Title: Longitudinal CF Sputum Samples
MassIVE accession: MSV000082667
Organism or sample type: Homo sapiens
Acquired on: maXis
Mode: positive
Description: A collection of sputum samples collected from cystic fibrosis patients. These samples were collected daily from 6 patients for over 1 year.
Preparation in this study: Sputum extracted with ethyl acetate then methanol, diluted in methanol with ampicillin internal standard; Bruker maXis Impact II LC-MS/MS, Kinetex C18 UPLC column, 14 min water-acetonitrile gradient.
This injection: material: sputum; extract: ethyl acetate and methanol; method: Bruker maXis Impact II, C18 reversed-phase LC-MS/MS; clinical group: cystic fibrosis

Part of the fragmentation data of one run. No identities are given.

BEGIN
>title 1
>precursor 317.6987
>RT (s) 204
mass/charge  Height [%]
-----------------------
    84.0752          16
    85.0799           4
   103.0488           7
   120.0762         100
   120.1042           3
   121.0776           9
   129.0974          14
   141.0980           7
   149.0560           5
   155.1128           8
   159.0893           6
   166.0822          17
   171.1095           5
   173.1229           4
   183.1454          10
   188.0647           4
   200.1730           7
   210.1575           3
   237.1584           3
   257.1978           7
   270.1772           3
   271.2081           8
END

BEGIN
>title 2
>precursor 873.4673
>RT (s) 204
mass/charge  Height [%]
-----------------------
   286.1371          11
   357.1753           8
   371.1943          13
   399.2170           9
   404.2153          12
   414.2343          11
   442.2677          17
   454.2521           8
   470.2616          16
   553.2900          15
   571.3060          21
   572.3204           8
   632.3376           8
   650.3077          11
   667.3468           8
   685.3484          16
   738.4032          10
   739.3755           8
   756.3947          40
   757.3975          10
   856.4470          14
   873.4667         100
END

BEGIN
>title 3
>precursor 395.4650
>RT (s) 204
mass/charge  Height [%]
-----------------------
    84.0443          21
   110.0667          63
   120.0758         100
   129.0978          29
   132.1048          13
   136.0715          30
   170.0587          18
   185.1219          16
   185.1658          13
   186.1196          23
   201.1223          28
   203.0678          17
   209.0961          37
   213.1231          17
   229.1484          16
   235.1048          19
   248.1506          14
   275.1171          26
   286.1312          16
   322.1821          19
   347.1884          17
   393.1907          14
END

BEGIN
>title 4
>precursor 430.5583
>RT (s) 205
mass/charge  Height [%]
-----------------------
   110.0666          87
   120.0765          80
   138.0617          11
   141.0991          32
   169.0952          40
   178.1326          17
   209.1001          18
   223.1529          93
   224.1558          16
   227.1105         100
   229.1531          13
   237.1324          19
   251.1478         100
   252.1542          14
   270.1423          16
   298.1378          39
   308.1665          13
   326.1805          20
   377.2281          17
   397.2171          19
   405.2208          12
   419.2387          19
END

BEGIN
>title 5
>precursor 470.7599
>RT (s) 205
mass/charge  Height [%]
-----------------------
    84.0742          11
    86.0893          16
   101.0672          10
   120.0764         100
   121.0780          12
   129.0968          22
   136.0724          14
   171.1100           9
   190.0603           8
   207.1123           8
   215.1381          10
   229.1509          12
   233.1602          82
   243.1314          10
   246.1402           9
   248.1603          13
   261.1572          26
   264.1375           9
   282.1430          11
   349.2094          16
   446.2614          74
   447.2598          23
END

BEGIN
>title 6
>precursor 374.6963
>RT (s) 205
mass/charge  Height [%]
-----------------------
    88.0365           9
   120.0749          37
   129.0967          50
   130.1000          15
   136.0730          13
   137.0725           9
   156.0720          10
   159.0916          16
   197.1255          10
   199.0695          30
   215.1390          33
   217.0810          28
   226.1246          16
   226.1527          15
   229.1531         100
   230.1606          19
   269.0863          13
   270.1809          11
   276.1660          22
   311.1020           9
   357.1050          10
   357.2448          29
END

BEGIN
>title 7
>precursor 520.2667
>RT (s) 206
mass/charge  Height [%]
-----------------------
   102.0501          44
   110.0659          51
   120.0768         100
   132.0748          47
   136.0718          42
   157.0575          46
   159.0870          49
   170.0582          52
   175.0665          67
   203.0654          66
   209.1036          41
   229.1164          98
   237.1224          36
   245.0759          70
   260.0838          35
   266.1232          36
   306.1542          38
   337.1619          38
   391.6923          41
   435.2061          62
   456.2121          39
   514.7612          35
END

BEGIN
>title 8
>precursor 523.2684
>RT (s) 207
mass/charge  Height [%]
-----------------------
   110.0655          53
   118.0826          27
   120.0753          40
   129.0970          65
   136.0701          30
   157.0585          27
   159.0857          83
   170.0560         100
   175.0687          41
   183.1086          42
   186.1207          33
   203.0648          28
   229.1149          72
   237.1190          41
   245.0723          39
   260.1042          34
   391.6925          40
   454.2460          27
   505.7519          29
   514.7512          61
   515.2578          34
   523.2650          72
END

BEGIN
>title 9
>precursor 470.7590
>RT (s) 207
mass/charge  Height [%]
-----------------------
    86.0914          16
   120.0760         100
   129.0975          10
   132.0772          10
   132.0982          13
   136.0707          17
   147.1087          15
   159.0860          24
   181.0962          10
   215.1350          11
   229.1508          17
   230.1476          10
   233.1616          75
   234.1666          18
   235.1167          11
   248.1590          45
   261.1575          15
   282.1427          16
   359.1922          10
   428.2474          12
   446.2596          92
   447.2606          28
END

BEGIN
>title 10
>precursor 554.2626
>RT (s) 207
mass/charge  Height [%]
-----------------------
   102.0498          20
   136.0720          73
   173.0909          28
   201.0847          37
   229.1477          19
   279.1359          18
   297.1520          23
   306.1552          43
   325.1453          21
   365.1967          20
   379.1834          29
   393.1865          16
   421.6938          22
   435.2032          81
   436.2343          20
   438.2302          25
   457.2081          17
   493.2520          16
   521.7306          34
   548.2846         100
   549.2819          35
   550.2809          18
END

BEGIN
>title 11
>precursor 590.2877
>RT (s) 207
mass/charge  Height [%]
-----------------------
   136.0713          94
   182.0798          78
   183.0848          13
   185.1590          19
   193.0954          17
   229.1513          13
   239.1015         100
   240.1141          15
   265.1187          14
   293.1101          44
   340.1578          14
   341.2203          12
   350.1305          40
   351.1320          12
   368.1425          13
   421.2145          18
   439.2261          40
   487.9248          13
   503.2431          13
   531.2024          17
   537.2935          18
   590.2840          13
END

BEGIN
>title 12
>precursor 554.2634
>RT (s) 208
mass/charge  Height [%]
-----------------------
    86.0884          28
   102.0488          33
   110.0659          45
   129.0975          19
   136.0716          55
   157.1256          19
   173.1223          24
   201.0854          28
   258.1041          19
   297.1603          52
   306.1586          51
   325.1490          52
   379.1869          24
   435.2027          62
   436.2305          25
   438.2352          25
   496.3535          21
   521.7251          22
   548.2842         100
   549.2892          27
   551.2145          21
   552.2190          18
END

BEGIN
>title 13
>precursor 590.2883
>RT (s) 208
mass/charge  Height [%]
-----------------------
   132.0951          17
   136.0718         100
   137.0729          18
   182.0800          53
   185.1605          18
   187.0700          19
   193.0947          27
   203.1375          16
   229.1483          22
   239.1022          65
   246.1768          16
   293.1108          23
   340.1583          33
   341.2160          15
   368.1463          24
   374.2117          16
   377.1419          20
   421.2219          27
   439.2292          29
   441.2260          16
   487.9267          21
   531.2023          19
END

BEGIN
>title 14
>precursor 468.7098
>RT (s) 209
mass/charge  Height [%]
-----------------------
    84.0773          15
   110.0659          38
   120.0769         100
   129.0999          38
   130.0605          22
   132.0759          14
   132.0979          14
   136.0725          14
   159.0870          43
   170.0560          28
   190.0665          15
   197.1234          15
   207.1141          18
   229.1134          14
   229.1527          14
   233.1615          40
   240.1336          15
   248.1594          29
   260.1942          23
   428.2490          13
   446.2621          58
   460.1910          32
END

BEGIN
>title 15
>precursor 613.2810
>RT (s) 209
mass/charge  Height [%]
-----------------------
   120.0784          13
   136.0716         100
   137.0766          17
   159.0733          16
   187.0682          42
   215.1367          14
   221.0870          35
   237.1241          29
   306.1539          14
   387.2268          20
   407.1504          15
   450.1955          16
   478.1976          16
   520.2402          25
   520.2640          21
   520.7405          17
   539.7400          15
   548.2899          39
   548.7278          14
   589.2271          13
   611.3210          14
   613.2753          36
END

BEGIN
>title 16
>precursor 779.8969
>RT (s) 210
mass/charge  Height [%]
-----------------------
   229.1561           6
   244.1240           5
   317.1742           4
   375.1631           4
   470.2142           5
   569.3118           4
   581.0311           4
   583.2865           4
   591.5008           4
   618.3588           5
   621.3185           4
   645.3398           6
   647.3827           4
   661.8273           4
   732.8266           4
   736.3902           4
   757.4059           5
   774.9311           6
   776.4377           5
   777.4421           4
   777.6992           4
   779.8955         100
END

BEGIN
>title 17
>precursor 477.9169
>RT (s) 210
mass/charge  Height [%]
-----------------------
    86.0920          27
   102.0496          22
   110.0685          36
   120.0755          46
   121.0798          18
   129.0949          24
   141.0978          19
   209.0896          16
   217.0747          16
   227.1111         100
   235.1075          16
   249.1239          19
   263.0965          16
   270.1472          16
   280.1372          96
   281.1476          16
   308.1701          16
   336.1635          21
   365.2281          16
   393.2253          39
   425.6788          16
   471.9099          21
END

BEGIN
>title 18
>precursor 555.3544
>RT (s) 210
mass/charge  Height [%]
-----------------------
   129.0977           6
   130.0812           7
   147.1093          12
   201.1216           8
   218.1483           6
   219.1469           4
   227.1749           6
   229.1530          14
   245.0763           4
   258.1435           6
   284.1234           6
   295.1634           5
   297.1583           9
   325.1492          16
   326.1494           5
   371.2282           5
   411.2475           4
   468.3587           5
   496.3573           6
   514.1738           3
   546.8394           3
   555.3577         100
END

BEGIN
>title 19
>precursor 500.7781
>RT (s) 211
mass/charge  Height [%]
-----------------------
   120.0760          11
   129.0982          36
   159.0870          62
   160.0922          11
   173.1248          85
   201.1213          24
   215.1359         100
   216.1396          12
   229.1534          15
   254.1167          10
   258.1430          17
   263.1358          32
   298.1536          22
   302.1693          21
   315.1842          23
   320.1555          13
   355.1970           9
   382.2088          11
   400.2170          10
   414.1467           9
   486.2514          44
   487.2635          11
END

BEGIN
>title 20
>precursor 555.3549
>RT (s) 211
mass/charge  Height [%]
-----------------------
   116.0638           6
   129.0956           6
   130.0797           8
   147.1089           8
   200.1331           4
   201.1205           7
   215.1358           7
   218.1454          11
   229.1534           7
   245.0722           6
   258.1432           6
   263.1346           6
   297.1528          17
   298.1547           9
   325.1500          16
   326.1510           9
   344.1507           5
   371.2289           6
   438.2332           9
   496.3568          15
   497.3710           4
   555.3571         100
END

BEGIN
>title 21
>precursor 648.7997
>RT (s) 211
mass/charge  Height [%]
-----------------------
   120.0786          13
   129.0610          16
   136.0717          17
   157.1315          14
   229.1172          15
   229.1512          12
   258.1089         100
   259.1083          13
   306.1537          12
   350.1361          13
   393.1766          14
   478.2013          16
   520.2443          14
   520.7405          14
   548.2859          14
   549.2301          18
   574.2714          18
   574.7671          13
   619.3202          34
   620.3237          18
   646.3289          12
   648.7943          65
END

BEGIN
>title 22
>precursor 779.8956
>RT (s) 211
mass/charge  Height [%]
-----------------------
   187.1058           4
   215.1411           4
   355.1552           4
   397.1412           4
   470.2229           5
   500.2675           9
   509.2335           5
   540.9663           4
   641.7368           4
   676.8721           4
   693.9938           4
   702.6222           4
   703.3469           5
   703.6145           4
   704.1781           5
   770.8989           6
   773.3259           5
   777.1407           4
   777.4348           4
   778.3173           5
   778.3667          10
   779.8960         100
END

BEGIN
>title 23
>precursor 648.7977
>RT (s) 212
mass/charge  Height [%]
-----------------------
   129.0607          13
   136.0721          16
   187.0671          13
   258.1058          83
   259.1096          16
   350.1455           9
   375.1598          10
   393.1759          26
   407.1888           9
   421.1721          30
   435.2001          32
   450.1991          12
   478.1932          11
   520.2490          10
   548.2842          19
   549.2308          17
   574.2640          17
   619.3221          34
   620.3242          17
   639.7997           9
   640.2850           9
   648.7935         100
END

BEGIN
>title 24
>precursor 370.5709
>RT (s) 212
mass/charge  Height [%]
-----------------------
    86.0902          26
   120.0752          16
   130.0827          13
   155.0770          39
   157.1028          52
   183.1473          28
   187.0675          17
   201.1188          18
   215.1367          18
   218.1484          25
   225.1677          43
   242.1943          51
   256.1292          11
   269.2100          14
   270.1930          36
   284.1214         100
   300.1567          19
   307.6769          12
   331.2353          22
   338.2464          15
   355.2825          86
   356.2837          27
END

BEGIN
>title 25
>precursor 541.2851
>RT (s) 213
mass/charge  Height [%]
-----------------------
   102.0489          26
   120.0764          93
   159.0865          61
   169.0954          76
   187.0691          19
   188.0650          25
   205.0948          27
   223.1532          32
   229.1530          25
   249.1175          55
   255.1437          19
   258.1079          21
   267.1334         100
   277.1159          72
   286.1768          87
   360.1518          27
   378.1651          18
   435.1985          28
   436.2401          18
   525.2320          38
   528.2518          20
   541.2920          18
END

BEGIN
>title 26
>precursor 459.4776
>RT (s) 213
mass/charge  Height [%]
-----------------------
   110.0657          62
   120.0759          56
   129.0976          29
   130.0594          30
   130.0816          24
   136.0718         100
   147.1083          18
   159.0855          26
   166.0598          21
   169.1301          14
   192.0979          16
   201.1178          15
   228.1303          15
   229.1570          25
   235.1139          37
   237.1197          71
   257.1364          27
   283.1421          24
   285.1317          19
   400.1600          19
   442.8876          23
   443.2263          15
END

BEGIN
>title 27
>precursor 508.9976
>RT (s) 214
mass/charge  Height [%]
-----------------------
   120.0771          31
   136.0736          32
   159.0869          54
   166.0831          61
   167.0845          18
   171.1083          20
   173.1250          22
   185.1612          92
   201.1218          27
   213.1564          94
   215.1354          56
   229.1479          19
   237.1224          27
   270.1796         100
   271.1844          19
   294.1496          28
   296.1551          19
   313.2206          36
   341.2161          52
   435.1985          57
   500.2680          19
   506.2873          27
END

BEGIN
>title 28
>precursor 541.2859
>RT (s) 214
mass/charge  Height [%]
-----------------------
   120.0774          26
   159.0899          30
   169.0930          32
   187.0697          31
   188.0658          33
   189.0703          16
   189.1204          17
   205.0922          23
   223.1542          21
   227.1076          17
   229.1546          15
   249.1213          56
   251.1483          15
   258.1064          23
   267.1319          44
   277.1160          47
   286.1761         100
   378.1628          27
   398.6967          20
   435.1962          34
   445.2106          17
   528.2526          24
END

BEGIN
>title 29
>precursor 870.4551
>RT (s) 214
mass/charge  Height [%]
-----------------------
   270.1091           8
   285.1530          10
   287.1327          10
   359.2240           7
   380.1558           5
   398.1650          36
   399.1660           9
   416.2525           6
   497.2393          31
   498.2356           5
   611.2969           7
   622.2821          18
   628.3264         100
   629.3298          29
   630.3382           5
   640.2922          20
   641.2968          10
   721.3463          12
   722.3470          10
   739.3609          31
   740.3607          10
   870.4538          68
END

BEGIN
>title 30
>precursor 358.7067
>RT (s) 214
mass/charge  Height [%]
-----------------------
    86.0903           7
   110.0673          10
   112.0789           9
   120.0778          12
   138.0605           7
   157.1095           7
   173.1259         100
   174.1284          10
   185.0988          31
   186.1066           6
   197.0932           6
   201.1194           8
   212.1327           5
   237.1315          46
   245.1231           5
   254.1588          43
   255.1614           9
   256.1223           5
   259.1516          13
   263.1327          17
   272.1723           8
   285.1214           5
END

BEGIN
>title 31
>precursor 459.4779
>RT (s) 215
mass/charge  Height [%]
-----------------------
   110.0664          80
   120.0760          57
   121.0798          12
   129.0978          24
   130.0810          13
   136.0717          87
   147.1091          16
   166.0572          26
   174.0883          12
   192.0986          21
   201.1220          14
   207.1212          19
   235.1152          65
   236.1197          14
   237.1205         100
   238.1230          16
   257.1375          18
   283.1435          33
   285.1314          14
   363.6972          12
   400.1562          14
   442.8910          20
END

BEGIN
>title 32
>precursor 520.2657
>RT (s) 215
mass/charge  Height [%]
-----------------------
    84.0763          17
   110.0658          39
   120.0756          45
   129.0962          40
   131.0800          21
   157.0576         100
   175.0677          96
   203.0624          68
   209.1007          40
   221.1222          16
   223.1573          15
   230.0734          17
   237.1185          40
   260.0862          28
   286.1408          20
   288.1312          24
   322.1865          15
   327.1666          28
   343.1608          20
   351.2113          27
   379.2104          20
   434.2420          17
END

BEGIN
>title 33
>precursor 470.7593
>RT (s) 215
mass/charge  Height [%]
-----------------------
   110.0665           8
   120.0763         100
   136.0716          12
   147.1105          11
   199.1053          11
   207.1112          11
   215.1362           7
   230.1473          12
   233.1626          79
   234.1635          17
   235.1111           7
   237.1226           8
   248.1603          25
   261.1566          14
   282.1409          10
   318.1607           7
   330.1807           8
   349.2036          12
   359.1915          11
   428.2478          16
   446.2607          85
   447.2608          15
END

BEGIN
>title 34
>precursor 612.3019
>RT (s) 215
mass/charge  Height [%]
-----------------------
   110.0655          11
   120.0782           9
   129.0978           9
   136.0724          10
   235.1165          25
   237.1212         100
   238.1245           9
   265.1179          60
   266.1206           9
   363.6954           8
   384.2220           9
   412.1831          12
   442.8961          11
   474.9049          20
   475.2412          18
   475.5747           8
   497.2124           7
   523.9302          36
   524.2670          13
   524.6051           9
   589.3350          18
   612.3013          81
END

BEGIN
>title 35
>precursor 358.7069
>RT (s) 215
mass/charge  Height [%]
-----------------------
    84.0742          11
    86.0917          32
    87.0960          10
   112.0793           9
   113.0645          20
   115.0821          10
   116.0668          21
   120.0772          15
   155.0774          15
   173.1251         100
   174.1281          10
   185.1024          45
   195.1093          34
   202.1069          11
   212.1351          18
   217.1346          13
   237.1321          69
   254.1617          36
   259.1493          27
   263.1344          21
   264.1379          10
   268.1713          13
END

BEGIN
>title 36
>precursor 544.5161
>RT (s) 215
mass/charge  Height [%]
-----------------------
   102.0501          14
   141.0995          18
   159.0882          60
   169.0935          32
   186.1199          15
   187.0856          13
   199.1766          17
   201.0842          13
   223.1531          31
   229.1531          23
   251.1476          26
   286.1744         100
   287.1772          14
   298.1349          23
   306.1557          29
   386.1837          15
   387.2241          15
   417.1887          17
   435.2023          47
   436.2000          16
   497.2482          15
   504.2856          15
END

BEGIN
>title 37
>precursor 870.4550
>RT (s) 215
mass/charge  Height [%]
-----------------------
   204.0863           9
   213.0816          12
   245.1270           9
   380.1584          12
   398.1656          36
   415.1899           9
   494.2137          12
   497.2367          22
   498.2384          14
   610.3213          10
   612.3343           8
   622.2775          10
   628.3256         100
   629.3357          20
   640.2944          26
   641.2947          18
   693.3627          12
   721.3466          18
   739.3611          42
   740.3602          13
   741.3617           9
   870.4583          79
END

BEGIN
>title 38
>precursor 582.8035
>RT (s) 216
mass/charge  Height [%]
-----------------------
   110.0686           9
   120.0772          10
   129.0973          15
   143.1117           6
   209.1044           5
   229.1146           5
   229.1509           9
   237.1159           8
   258.1440           6
   353.2193           4
   496.2409           5
   501.2691           6
   503.2628           5
   526.7648           6
   533.7828           4
   560.2894           5
   568.8028           8
   569.2979           7
   573.8060           5
   574.2878          10
   581.2690           6
   582.8035         100
END

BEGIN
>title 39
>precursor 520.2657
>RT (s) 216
mass/charge  Height [%]
-----------------------
   110.0670          36
   115.0476          21
   120.0760          73
   121.0810          12
   129.0979          40
   131.0790          19
   157.0573         100
   171.1088          14
   175.0681          83
   203.0637          59
   209.1005          23
   221.1266          16
   235.1053          15
   237.1232          39
   251.1492          13
   260.0854          25
   322.1819          12
   327.1684          14
   343.1553          11
   351.2132          23
   379.2049          19
   492.2923          10
END

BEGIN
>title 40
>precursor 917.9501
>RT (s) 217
mass/charge  Height [%]
-----------------------
   237.1240           3
   265.1285           3
   366.1891           3
   506.2943           4
   540.7613           3
   553.6448           4
   666.0921           3
   676.3652           3
   693.3251           4
   712.3487           4
   732.8309           3
   739.0122           3
   790.4147           3
   791.4038           3
   859.2910           3
   885.7451           3
   914.4164           7
   914.8188           3
   915.3413           4
   915.4191           7
   915.5453           3
   917.9465         100
END

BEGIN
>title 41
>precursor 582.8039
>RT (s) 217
mass/charge  Height [%]
-----------------------
   120.0755          38
   129.0993          34
   132.0969          16
   136.0685          15
   157.1320          11
   175.0704          13
   185.1245          13
   228.1329          12
   229.1120          18
   229.1561          15
   230.1114          18
   237.1221          24
   244.1312          14
   254.0546          12
   272.1728          11
   279.1753          12
   286.1677          12
   356.2239          10
   524.2645          11
   576.9481          10
   580.2952          16
   582.8016         100
END

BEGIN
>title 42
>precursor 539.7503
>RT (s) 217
mass/charge  Height [%]
-----------------------
   118.0824           6
   120.0751           5
   141.0986          14
   169.0933          37
   170.0972           6
   188.0670          10
   223.1551          17
   235.1145           6
   237.1228           5
   251.1500          29
   279.1729           5
   286.1745         100
   287.1790          16
   298.1380          19
   387.2233           6
   389.6972          10
   390.1933           8
   398.6965           6
   419.2369           7
   445.2073          10
   528.2419          13
   529.2487           5
END

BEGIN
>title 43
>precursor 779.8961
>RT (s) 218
mass/charge  Height [%]
-----------------------
   120.0801           1
   129.0978           1
   226.1153           1
   237.1174           2
   373.1730           1
   444.2146           1
   523.2901           1
   581.2686           1
   661.8364           2
   678.8650           2
   722.3846           1
   726.8627           1
   735.3699           2
   735.8705           3
   747.3115           1
   770.8875           1
   771.3884           1
   776.4191           1
   777.3712           2
   777.4318           1
   778.3848           1
   779.8932         100
END

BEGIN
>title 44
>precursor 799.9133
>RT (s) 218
mass/charge  Height [%]
-----------------------
   189.1228           7
   237.1195           9
   265.1163          16
   288.1498           8
   399.2212          16
   412.1855          10
   500.2766           7
   512.3050          20
   513.3169          11
   586.3597           5
   595.3433          11
   613.3546          92
   614.3601          30
   733.8838           5
   770.3925          13
   770.6422           8
   770.8922          12
   781.4464           6
   795.1521           5
   795.6538           6
   795.9152           8
   799.9106         100
END

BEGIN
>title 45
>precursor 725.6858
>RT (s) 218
mass/charge  Height [%]
-----------------------
   110.0712           2
   115.0803           2
   129.0970           3
   143.0766           2
   159.0905           3
   229.1532           2
   329.1637           3
   386.1877           2
   439.7356           5
   475.2557           2
   475.7455           2
   514.2823           2
   568.2795           4
   569.2841           2
   619.3232           2
   649.8224           4
   650.3152           2
   650.8132           3
   676.3292           2
   677.9876           3
   678.3271           5
   725.6840         100
END

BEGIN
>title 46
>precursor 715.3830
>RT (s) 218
mass/charge  Height [%]
-----------------------
   229.1100           5
   237.1240          11
   284.1172          15
   343.1629           5
   376.1865           6
   391.1587           5
   397.2050           8
   486.2534         100
   487.2573          22
   494.2193           6
   505.2536           5
   510.2951           8
   529.2686           5
   599.3010           9
   599.3380           5
   623.3710           6
   678.6785           5
   711.3784           6
   712.4199          31
   713.3710          23
   713.4238          18
   715.3773          34
END

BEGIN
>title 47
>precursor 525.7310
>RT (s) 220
mass/charge  Height [%]
-----------------------
   104.0473          18
   120.0743          34
   129.0988          67
   130.0612          42
   143.1127          20
   159.0865          44
   187.1405          42
   199.0858          21
   217.0799          18
   225.0672          21
   240.1288          35
   256.0993          21
   260.1943          43
   273.1328         100
   276.0393          42
   280.1416          26
   301.1313          19
   381.2076          38
   389.2412          23
   460.1927          30
   491.1393          19
   520.2758          22
END

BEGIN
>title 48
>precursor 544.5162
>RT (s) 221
mass/charge  Height [%]
-----------------------
   102.0505          19
   110.0663          14
   136.0710          28
   159.0883          66
   169.0940          19
   173.0889          12
   201.0853          14
   251.1479          15
   258.1231          10
   286.1733          47
   289.1301          10
   304.1610          14
   306.1575          25
   386.1836          11
   417.1904           9
   417.2419          11
   435.2001         100
   436.2055          23
   439.7343           9
   488.2815          14
   497.2475          11
   503.7657          13
END

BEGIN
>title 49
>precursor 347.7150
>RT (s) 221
mass/charge  Height [%]
-----------------------
    86.0915          25
   110.0670          65
   111.0639           7
   114.0310           8
   120.0744          11
   132.0970          19
   136.0736           6
   157.1281           8
   178.1309          27
   206.1342           6
   209.0992           6
   223.1528          70
   224.1574          15
   233.1344          13
   242.1465          14
   250.1717           6
   251.1496         100
   252.1508          15
   268.1772          13
   302.1590          20
   303.1608           7
   344.1714          28
END

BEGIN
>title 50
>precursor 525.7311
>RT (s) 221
mass/charge  Height [%]
-----------------------
   110.0686          38
   120.0759         100
   129.0984          70
   130.0640          30
   136.0705          50
   143.0802          29
   156.0717          45
   173.1261          30
   187.1404          66
   189.0820          28
   201.1197          42
   215.1384          30
   237.1188          31
   240.1313          27
   257.1259          29
   260.1976          57
   262.1140          32
   263.1388          49
   273.1381          40
   276.0418          59
   280.1384          43
   362.1820          32
END

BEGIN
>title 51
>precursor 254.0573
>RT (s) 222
mass/charge  Height [%]
-----------------------
    85.0331           4
    92.0448          21
    93.0515          20
    99.0496           6
   107.0580           8
   108.0389         100
   109.0435          10
   110.0546          14
   132.0650           4
   133.0686           4
   143.0572           4
   146.0691           7
   156.0146          11
   159.0748           5
   160.9963           4
   167.0711           7
   186.0437           5
END

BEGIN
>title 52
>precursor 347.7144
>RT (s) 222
mass/charge  Height [%]
-----------------------
    86.0901          28
   110.0655          88
   111.0684          16
   130.0598          15
   130.0988          10
   133.1014          11
   134.0076          10
   143.0615          12
   170.0576          13
   178.1325          35
   206.1204          10
   219.1538          12
   223.1528          40
   229.1165          20
   233.1365          35
   251.1477         100
   252.1506          34
   295.1937          10
   302.1561          30
   305.1869          12
   344.1693          26
   345.1754          10
END

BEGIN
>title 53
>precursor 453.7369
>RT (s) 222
mass/charge  Height [%]
-----------------------
    86.0907          19
   120.0773          10
   173.1259         100
   185.0575          11
   201.1197          26
   202.0797          34
   213.0465          13
   230.0749          49
   237.1294          14
   254.1596          26
   271.1741          12
   281.1111          12
   288.2009          17
   302.1715          11
   304.1660          13
   343.1570          13
   351.7041          15
   384.2094          15
   401.2288          21
   417.2391          22
   451.2301          30
   452.2289          12
END

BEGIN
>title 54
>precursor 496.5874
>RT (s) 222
mass/charge  Height [%]
-----------------------
   101.0645          16
   120.0750          22
   129.1008          27
   136.0704          30
   145.0924          40
   157.0560          17
   159.0896          42
   173.0888         100
   175.0688          31
   183.1138          20
   186.0807          16
   186.1234          19
   233.1232          16
   285.1982          15
   286.1737          34
   300.1735          30
   355.1722          17
   372.2005          30
   417.7144          31
   418.2129          18
   450.2507          14
   471.2714          27
END

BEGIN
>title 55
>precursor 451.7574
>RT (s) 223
mass/charge  Height [%]
-----------------------
    86.0913          21
   120.0760          23
   173.1254         100
   174.1299          16
   184.0687          17
   185.0546          21
   201.1215          25
   202.0828          18
   213.0482           8
   230.0741          50
   233.1660           8
   237.1320          12
   254.1575          34
   271.1727          10
   277.1154           9
   281.1139          12
   288.2030          11
   304.1592          10
   343.1569          11
   351.6982          17
   401.2292          18
   417.2434          36
END

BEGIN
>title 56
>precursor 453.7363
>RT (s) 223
mass/charge  Height [%]
-----------------------
    86.0907          17
   120.0768          38
   166.0809          16
   173.1256         100
   184.0700          35
   185.0533          34
   201.1190          43
   202.0802          69
   230.0745          84
   249.1211          14
   254.1585          35
   271.1754          26
   281.1103          21
   288.2027          34
   304.1612          20
   309.1058          15
   343.1625          19
   401.2267          19
   417.2456          73
   418.2497          17
   451.2293          82
   452.2321          22
END

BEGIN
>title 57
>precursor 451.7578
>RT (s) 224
mass/charge  Height [%]
-----------------------
   120.0779          27
   173.1263         100
   184.0686          23
   185.0531          27
   201.1191          28
   202.0803          50
   230.0747          80
   237.1308          16
   254.1605          38
   269.1226          12
   277.1158          16
   281.1104          29
   284.1208          11
   288.1997          24
   302.1685          13
   304.1593          21
   343.1591          20
   351.6956          19
   386.1699          11
   401.2258          16
   417.2440          55
   418.2498          12
END

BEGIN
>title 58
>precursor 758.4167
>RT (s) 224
mass/charge  Height [%]
-----------------------
   185.1623           5
   187.1046         100
   188.1066          10
   213.1557           5
   229.1484           5
   288.1521          20
   289.1572           7
   558.3041           9
   558.8012           8
   608.8270           4
   614.8377           5
   643.3625           3
   665.3671          31
   665.8686          13
   666.3644          11
   666.8710           4
   686.6626           4
   749.4096           5
   749.9077           4
   755.8624           4
   756.3140           4
   758.4090          17
END

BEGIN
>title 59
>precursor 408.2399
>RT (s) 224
mass/charge  Height [%]
-----------------------
    86.0893          37
   103.0504          19
   118.0813          26
   120.0765          38
   129.0974          50
   136.0691          16
   177.1077          18
   183.1506          17
   185.0988          30
   211.1402          21
   235.1171          20
   237.1259          18
   245.1280          17
   254.1571          52
   259.1588          17
   279.1611          19
   291.1310          17
   326.1675         100
   342.6880          20
   351.7002          16
   367.2404          29
   401.2312          19
END

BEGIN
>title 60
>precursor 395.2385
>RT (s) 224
mass/charge  Height [%]
-----------------------
    86.0894          11
   110.0661          15
   115.0809           9
   120.0771          44
   156.0997          27
   159.0889           8
   159.1073          10
   176.1179           9
   185.1230           8
   192.1399           9
   201.1202         100
   225.1651          10
   228.1351           8
   249.1183          11
   250.1228          14
   251.1099           8
   254.1434          16
   270.1873          13
   288.2021          15
   304.1684           8
   320.8140           8
   339.1632           9
END

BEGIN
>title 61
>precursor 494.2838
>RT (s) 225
mass/charge  Height [%]
-----------------------
    86.0915          14
   101.0664          11
   129.0982          35
   141.0975          21
   145.0934         100
   159.0882          35
   170.0568          11
   173.0892          96
   186.1211          30
   232.1268          15
   267.1802          10
   272.1722          19
   285.1921          17
   286.1729          29
   300.1690          24
   343.1890          12
   355.1755          17
   372.2016          30
   408.2411          17
   459.2908          17
   471.2716          37
   472.2668          14
END

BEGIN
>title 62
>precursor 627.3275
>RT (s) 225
mass/charge  Height [%]
-----------------------
   110.0660          18
   129.0981          18
   141.1001           6
   169.0919           9
   178.1318           5
   223.1511          74
   224.1553          11
   244.1268           5
   251.1488         100
   252.1486          17
   294.1775           6
   298.1381          16
   409.2097          11
   445.2115           5
   458.7540           5
   528.2405           7
   542.7921           9
   543.2910           6
   546.2526           8
   548.2797           7
   609.3292           5
   627.3264          68
END

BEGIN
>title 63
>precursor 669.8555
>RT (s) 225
mass/charge  Height [%]
-----------------------
    86.0920           7
   120.0779           9
   136.0704           9
   185.1614          12
   187.1039         100
   187.1398           5
   188.1073           6
   213.1562          11
   215.1348           7
   288.1510          11
   415.2320          11
   435.1980          10
   548.2863          22
   576.8073           9
   577.3087           8
   607.3553          16
   619.3196          16
   661.3619           6
   666.3440           6
   666.7396           8
   666.9458           6
   669.8532           9
END
